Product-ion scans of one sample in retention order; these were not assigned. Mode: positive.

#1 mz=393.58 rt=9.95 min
strong (>30%): 169.20 255.39 299.46 301.44 315.47 343.49 345.51 359.54 361.52 377.53 377.57 393.54 393.58 393.62

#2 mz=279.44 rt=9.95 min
strong (>30%): 219.27 279.37 279.43
medium (5-30%): 145.24 159.27 163.24 173.30 201.25 201.33 219.36 229.35 233.38 247.38 261.41

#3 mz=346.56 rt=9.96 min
strong (>30%): 201.33 219.36 247.38 261.41 265.41 279.44
medium (5-30%): 85.15 163.24 173.30 237.38 251.41 280.44 293.47 311.49

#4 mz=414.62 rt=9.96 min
strong (>30%): 245.36 259.39 287.41 305.44 319.47 333.46 337.50 347.49 365.52 379.55 397.58
medium (5-30%): 173.54 273.38 347.53

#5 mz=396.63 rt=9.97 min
strong (>30%): 277.42 287.41 293.44 305.44 311.47 319.47 329.50 347.49 347.53 361.52 361.56 379.55 379.59 396.60

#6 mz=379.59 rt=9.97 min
strong (>30%): 149.21 191.26 203.31 227.33 273.38 287.41 293.44 305.44 311.47 329.50 361.56 363.54 379.55 379.59

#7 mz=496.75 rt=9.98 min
strong (>30%): 93.16 133.23 149.24 173.55 269.42 289.50 321.56 401.59 429.62 447.61 447.64 461.67 461.71 479.70

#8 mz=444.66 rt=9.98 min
strong (>30%): 275.40 303.42 317.45 335.48 349.51 353.51 363.50 367.54 377.53 395.56 403.57 409.59 409.63 444.65

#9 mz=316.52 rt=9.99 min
strong (>30%): 249.40 267.42
medium (5-30%): 123.17 153.24 165.25 189.28 205.33 221.34 221.37 225.34 231.37 249.36 267.39 299.48

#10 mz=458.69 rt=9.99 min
strong (>30%): 173.54 331.48 345.51 349.51 359.50 363.54 377.53 381.57 391.56 409.56 409.59 417.60 423.62 458.68

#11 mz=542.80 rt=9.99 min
strong (>30%): 177.27 401.56 429.62 433.62 447.65 461.64 475.67 475.71 489.73 493.66 493.70 494.70 507.73 507.77

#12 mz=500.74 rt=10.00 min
strong (>30%): 173.54 359.50 373.53 391.56 401.56 405.59 419.59 433.62 451.61 451.64 452.65 465.67 465.71 500.83

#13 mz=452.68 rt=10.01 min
strong (>30%): 173.54 297.44 325.47 343.49 357.52 361.52 375.55 385.55 403.57 417.60 417.64 435.63 435.67 452.68

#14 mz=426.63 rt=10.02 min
strong (>30%): 73.14 145.23 289.43 317.45 331.48 349.51 359.51 377.53 377.57 391.56 391.60 409.59
medium (5-30%): 257.37 299.42

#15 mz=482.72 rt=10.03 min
strong (>30%): 373.53 387.56 401.56 405.59 415.59 415.62 419.62 429.65 433.62 433.65 447.64 447.68 465.67 465.71

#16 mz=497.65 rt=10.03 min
strong (>30%): 497.65
medium (5-30%): 85.15 89.13 93.16 95.18 119.20 133.20 133.23 141.21 147.26 289.50 449.63 463.66 481.68

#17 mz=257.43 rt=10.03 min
strong (>30%): 109.17 207.34 225.37
medium (5-30%): 57.09 95.14 107.19 113.17 119.20 133.23 147.26 151.26 161.29 179.32 239.40

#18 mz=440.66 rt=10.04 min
strong (>30%): 313.45 331.48 345.51 363.54 373.53 391.56 405.59 405.63 423.62
medium (5-30%): 285.43 359.50 377.57 391.53 409.59

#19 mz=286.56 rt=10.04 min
strong (>30%): 268.53 286.56
medium (5-30%): 57.13 71.16 86.15 99.14 100.17 113.17 170.29 198.31 237.38 255.41 269.53 286.59

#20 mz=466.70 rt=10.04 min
strong (>30%): 173.54 353.53 357.52 371.55 389.58 399.58 417.57 417.60 431.63 431.67 449.66 449.70
medium (5-30%): 339.50 385.55

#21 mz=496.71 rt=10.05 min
strong (>30%): 85.15 89.13 93.16 95.18 119.20 133.20 133.23 141.21 147.26 289.50 429.62 447.64 461.67 479.70

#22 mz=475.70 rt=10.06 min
strong (>30%): 173.54 459.66 475.67 475.70
medium (5-30%): 107.19 133.23 151.23 233.35 441.63 441.66 457.68 458.68 459.69 475.74

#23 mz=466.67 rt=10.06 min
strong (>30%): 311.47 339.50 357.52 371.55 389.58 399.58 403.61 417.57 417.60 431.63 449.63 449.66 466.67 466.71

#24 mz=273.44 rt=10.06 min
strong (>30%): 139.25 163.27 167.27 191.30 209.32 227.35
medium (5-30%): 95.18 97.16 121.22 135.25 145.25 181.30 195.33 241.38

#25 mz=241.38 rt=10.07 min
strong (>30%): 97.16 139.25 163.27 167.27 191.30 209.32 227.35
medium (5-30%): 95.18 121.22 125.18 135.25 145.25 149.24 181.30

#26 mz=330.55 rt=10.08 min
strong (>30%): 95.14 263.43
medium (5-30%): 87.13 111.15 203.34 205.33 217.37 221.37 235.40 245.40 264.43 281.45 295.48 330.63

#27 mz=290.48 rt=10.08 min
strong (>30%): 290.58
medium (5-30%): 139.25 163.27 167.27 191.30 209.32 227.35 241.38 272.56
weak (<5%): 70.13 88.16 106.19 145.25 195.33

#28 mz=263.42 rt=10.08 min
strong (>30%): 95.14 149.21 203.31 263.39 263.43
medium (5-30%): 111.15 119.20 157.26 161.26 189.28 203.34 221.37 231.33 245.40

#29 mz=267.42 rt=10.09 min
strong (>30%): 69.14 81.15 83.13 93.16 95.18 107.19 111.15 121.22 181.34 191.33 209.36 219.36 237.38 255.41

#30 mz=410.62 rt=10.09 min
strong (>30%): 181.30 315.47 333.50 343.50 361.52 375.55 393.58
medium (5-30%): 163.27 255.39 301.44 329.47 329.50 347.53 361.56

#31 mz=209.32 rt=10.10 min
strong (>30%): 85.04 97.16 126.11 149.24 163.27 191.30 209.30 209.32 209.36
medium (5-30%): 79.13 125.18 135.25 139.25 145.24

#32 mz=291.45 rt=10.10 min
strong (>30%): 210.33 228.36 291.59
medium (5-30%): 164.28 173.54 192.30 231.33 231.37 242.39 259.39 273.42 273.46 291.45 291.48

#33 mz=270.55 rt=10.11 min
strong (>30%): 209.32 227.35 231.48
medium (5-30%): 58.12 97.16 121.22 139.25 145.24 163.27 167.27 181.30 191.30 230.48 241.38

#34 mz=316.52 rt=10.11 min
strong (>30%): 221.37 249.40 267.42
medium (5-30%): 111.15 111.19 147.23 171.29 185.32 189.30 203.34 213.34 231.37 239.40 268.43

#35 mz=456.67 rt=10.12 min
strong (>30%): 271.40 299.42 317.45 331.48 349.51 359.51 363.54 377.53 381.57 391.56 409.56 409.59 423.62 441.65

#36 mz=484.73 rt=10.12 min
strong (>30%): 101.16
medium (5-30%): 173.55 385.55 389.58 403.57 407.57 417.57 417.60 435.60 435.63 436.64 449.66 467.69 484.71

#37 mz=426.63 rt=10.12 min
strong (>30%): 173.54 181.30 301.44 319.47 333.50 347.49 351.53 361.52 379.51 379.55 387.56 393.58 411.61
medium (5-30%): 287.41

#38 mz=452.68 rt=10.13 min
strong (>30%): 315.47 343.49 357.52 361.52 375.55 385.55 389.58 403.57 417.60 417.64 421.60 435.63 435.67 452.68

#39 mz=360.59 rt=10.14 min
strong (>30%): 265.44 275.44 307.50
medium (5-30%): 90.14 95.18 233.38 251.41 276.44 283.41 293.47 301.44 329.50 343.53 360.65

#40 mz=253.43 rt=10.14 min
strong (>30%): 95.18 107.19 109.21 119.20 121.22 125.22 133.23 137.23 155.26 175.32 177.30 193.35 217.37 235.40

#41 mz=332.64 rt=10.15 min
strong (>30%): 270.55 332.65
medium (5-30%): 88.16 95.14 102.19
weak (<5%): 70.13 255.39 271.55 273.42 301.44 314.62 315.47

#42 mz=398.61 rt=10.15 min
strong (>30%): 231.33 263.39 273.38 291.41 301.44 305.44 319.43 323.47 333.50 351.49 351.53 365.56 383.55
medium (5-30%): 109.21

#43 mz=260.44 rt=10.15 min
strong (>30%): 165.29 193.31 225.37
medium (5-30%): 133.23 147.26 151.26 175.29 197.35 211.34 243.40
weak (<5%): 74.13 81.15 123.24 229.37

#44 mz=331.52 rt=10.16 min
strong (>30%): 95.14 109.17 149.21 173.54 229.35 264.43 270.55 271.40 282.46 313.49 331.48 331.52 331.59 331.63

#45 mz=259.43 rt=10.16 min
strong (>30%): 147.26 165.29 193.31 225.37
medium (5-30%): 81.15 93.16 107.19 157.26 171.29 175.29 199.31 224.39 259.39 259.43

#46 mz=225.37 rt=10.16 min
strong (>30%): 147.26 151.26 165.29 193.31 225.37 225.42
medium (5-30%): 81.15 100.21 109.17 119.20 123.20 133.23 175.29 179.32

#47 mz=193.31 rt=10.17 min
strong (>30%): 81.15 165.29 193.31
medium (5-30%): 67.12 91.14 93.16 95.18 105.17 107.19 109.17 119.20 123.20 133.23 147.26

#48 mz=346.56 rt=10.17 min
strong (>30%): 149.21 247.38 265.41 279.44
medium (5-30%): 125.18 201.33 219.36 229.35 248.38 280.44 287.45 311.49 315.47 329.50

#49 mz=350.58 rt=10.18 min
strong (>30%): 350.58
medium (5-30%): 121.22 213.34 231.33 231.37 255.39 259.39 273.42 287.40 291.45 301.44 315.47 319.47 333.50

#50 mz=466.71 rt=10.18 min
strong (>30%): 417.60 431.63 449.66 466.78
medium (5-30%): 339.50 357.52 371.55 389.58 399.58 417.57 431.67 435.63 449.63 466.71

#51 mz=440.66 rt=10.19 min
strong (>30%): 104.21 184.26 285.43 313.45 331.48 345.51 359.50 363.54 373.53 377.57 391.56 405.59 405.63 423.62

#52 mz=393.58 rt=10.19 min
strong (>30%): 140.18 255.39 301.44 315.47 343.49 345.51 359.54 361.52 375.55 377.57 393.54 393.58 393.62
medium (5-30%): 377.53

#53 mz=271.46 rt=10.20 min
strong (>30%): 235.40 239.40 271.55
medium (5-30%): 81.15 95.18 107.19 109.21 119.20 121.22 133.23 137.23 175.32 211.38 230.48

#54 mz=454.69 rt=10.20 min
strong (>30%): 173.55 287.41 347.49 361.56 375.52 389.55 389.58 407.57 407.61 421.60 421.64 439.63 439.67
medium (5-30%): 329.50

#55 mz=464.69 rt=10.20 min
strong (>30%): 327.48 369.54 373.53 387.56 397.56 415.59 415.62 429.62 429.65 433.62 447.65 447.68 464.64 464.69

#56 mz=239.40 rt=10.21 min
strong (>30%): 239.40
medium (5-30%): 67.12 81.15 93.16 95.18 97.16 109.21 119.20 123.20 161.29 179.32 197.35 207.34 211.38

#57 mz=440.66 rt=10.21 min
strong (>30%): 315.47 333.50 347.53 351.49 361.52 365.56 375.55 393.54 393.58 401.59 407.61 425.60 425.64
medium (5-30%): 365.52

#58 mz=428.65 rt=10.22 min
strong (>30%): 173.54 241.36 273.42 301.44 319.47 333.50 351.53 361.52 379.51 379.55 387.56 393.58 411.61
medium (5-30%): 347.49

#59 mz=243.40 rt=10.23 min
strong (>30%): 147.26 165.29 229.37
medium (5-30%): 67.12 81.15 91.14 105.17 119.20 121.22 123.24 133.23 157.26 175.29 193.31

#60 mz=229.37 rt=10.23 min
strong (>30%): 81.15 147.26 165.29 175.29 229.37
medium (5-30%): 67.12 91.14 105.17 119.20 121.22 123.24 157.26 193.31 211.34

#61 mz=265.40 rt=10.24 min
strong (>30%): 265.40
medium (5-30%): 81.15 95.18 145.24 159.27 173.54 187.30 191.30 205.33 233.35 247.41 265.44
weak (<5%): 219.36 247.38

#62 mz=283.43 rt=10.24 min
strong (>30%): 95.18 101.16 129.18 131.22 145.25 159.24 173.27 191.30 201.29 205.33 219.32 233.35 251.38
medium (5-30%): 251.41

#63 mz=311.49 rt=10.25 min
strong (>30%): 137.23 159.27 173.30 183.30 201.33 211.32 219.32 229.35 233.38 251.38 261.41 270.55 279.44 311.49

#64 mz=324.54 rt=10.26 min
strong (>30%): 124.13 215.32 233.35 293.43 306.51 324.51 324.54
medium (5-30%): 81.15 95.18 187.30 233.38 247.38 265.41 307.49

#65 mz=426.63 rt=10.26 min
strong (>30%): 173.55 271.40 317.45 331.48 335.48 345.48 349.51 359.51 377.53 377.57 391.56 391.60 409.59 409.63

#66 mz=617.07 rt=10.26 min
strong (>30%): 117.21 175.31 233.41
medium (5-30%): 115.19 173.54 291.51 309.53 349.60 600.03 601.04 617.08
weak (<5%): 99.18 173.55 616.93

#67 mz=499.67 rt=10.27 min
strong (>30%): 499.67
medium (5-30%): 81.15 95.18 109.21 149.24 175.29 291.52 293.54 323.58 339.57 373.53 433.61 451.64 499.73

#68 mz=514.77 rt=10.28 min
strong (>30%): 173.54 179.28 355.51 387.56 405.59 447.65 447.68 465.64 465.67 466.68 479.67 479.70 479.74 497.74

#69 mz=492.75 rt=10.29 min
strong (>30%): 397.60 415.59 425.62 443.61 443.65 457.64 457.68 457.71 461.64 475.67 475.70 475.74 492.71 492.78

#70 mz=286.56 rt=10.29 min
strong (>30%): 268.53 286.56
medium (5-30%): 86.15 100.18
weak (<5%): 269.53

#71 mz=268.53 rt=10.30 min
strong (>30%): 268.53
medium (5-30%): 81.15 86.15 95.18 100.17 121.22 227.41
weak (<5%): 55.11 57.13 93.16 149.24 181.36 191.30 195.29

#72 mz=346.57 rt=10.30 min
strong (>30%): 237.38 265.41
medium (5-30%): 111.15 209.36 219.36 229.35 238.39 247.38 266.41 297.46 346.55
weak (<5%): 181.30 201.33 279.44

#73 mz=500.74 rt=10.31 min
strong (>30%): 173.54 451.64 500.67
medium (5-30%): 95.18 107.19 121.22 373.54 401.56 419.59 433.62 451.61 452.65 465.67 483.71

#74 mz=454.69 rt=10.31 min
strong (>30%): 287.41 329.47 347.49 361.56 375.52 379.55 389.55 389.58 407.57 407.61 421.60 421.64 439.63 439.67

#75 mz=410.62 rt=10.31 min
strong (>30%): 173.55 301.44 315.47 319.47 333.50 343.49 347.53 361.52 375.55 375.59 393.58
medium (5-30%): 255.39 283.41 287.45

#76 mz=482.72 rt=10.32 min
strong (>30%): 123.20 173.54 357.52 375.55 389.58 403.54 403.57 417.60 417.64 435.60 435.63 436.60 449.66 467.69

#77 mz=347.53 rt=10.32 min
strong (>30%): 238.39 266.41 347.53
medium (5-30%): 121.22 213.32 213.34 248.38 265.41 269.42 287.45 315.47 329.50 347.49 347.57

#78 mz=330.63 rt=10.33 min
strong (>30%): 87.13 330.63
medium (5-30%): 88.16 139.18 270.55
weak (<5%): 70.13 71.16 148.24 244.51 263.42 271.40 271.55 281.45 330.44

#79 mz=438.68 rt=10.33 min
strong (>30%): 311.44 329.47 329.50 343.49 343.53 361.52 371.52 371.55 389.55 389.58 403.58 403.61 421.60 421.64

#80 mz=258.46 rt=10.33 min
strong (>30%): 226.40
medium (5-30%): 55.11 69.14 81.15 83.17 95.18 97.20 107.19 121.22 163.31 173.30 180.35 181.34 198.38

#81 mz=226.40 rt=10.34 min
strong (>30%): 55.11 81.15 83.17 95.18 163.31 180.35 208.38 226.40
medium (5-30%): 57.13 69.14 93.16 97.20 107.19 121.22

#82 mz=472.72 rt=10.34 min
strong (>30%): 165.25 173.55 214.47 215.47 345.51 363.50 363.54 373.53 377.57 405.59 423.58 423.62 437.65 472.70

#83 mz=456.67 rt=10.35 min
strong (>30%): 331.48 349.51 377.53 391.56 391.60 409.59 417.60 423.62 441.65
medium (5-30%): 123.20 270.55 359.54 381.57 410.60

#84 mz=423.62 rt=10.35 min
strong (>30%): 173.54 287.41 329.50 345.51 347.49 357.52 361.56 375.52 375.55 389.58 391.56 407.57 407.61 423.62

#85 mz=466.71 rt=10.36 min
strong (>30%): 173.54 339.50 357.52 371.55 385.55 389.58 399.58 403.61 417.60 431.63 431.67 449.66 449.70 466.71

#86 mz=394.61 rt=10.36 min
strong (>30%): 285.43 299.46 303.46 317.49 327.48 331.52 345.51 359.54 363.54 377.53 377.57 394.62
medium (5-30%): 317.45 345.48

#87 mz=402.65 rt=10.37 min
strong (>30%): 303.46 335.52 402.74
medium (5-30%): 173.54 233.35 261.37 261.41 275.44 304.46 321.49 353.51 367.58 385.58 402.59

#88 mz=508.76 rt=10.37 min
strong (>30%): 104.21 508.83
medium (5-30%): 132.23 173.54 413.61 427.60 431.63 441.63 459.66 459.69 473.69 473.72 491.72 491.75

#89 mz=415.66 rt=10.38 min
strong (>30%): 99.08 143.15 199.27 243.34 297.44 299.46 315.47 343.53 367.54 397.63 415.59 415.62 415.66
medium (5-30%): 335.48

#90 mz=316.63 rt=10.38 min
strong (>30%): 316.63
medium (5-30%): 71.16 88.16 106.19 121.22 242.34 285.45 316.60
weak (<5%): 85.19 139.25 257.41 267.42 270.55 299.46

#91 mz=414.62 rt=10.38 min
strong (>30%): 143.15 199.27 243.34 287.41 297.44 299.46 305.44 315.47 319.47 333.46 347.49 365.52 379.55 397.58

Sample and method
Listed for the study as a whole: Synechococcus, environmental samples
Instrument: Orbitrap ID-X
Sample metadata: method: Orbitrap ID-X, positive mode, MS2; extract: PPL solid-phase extraction
Title: DOM Interlab-LCMS 2021 - lab13
Tags: DOM, Interlab study
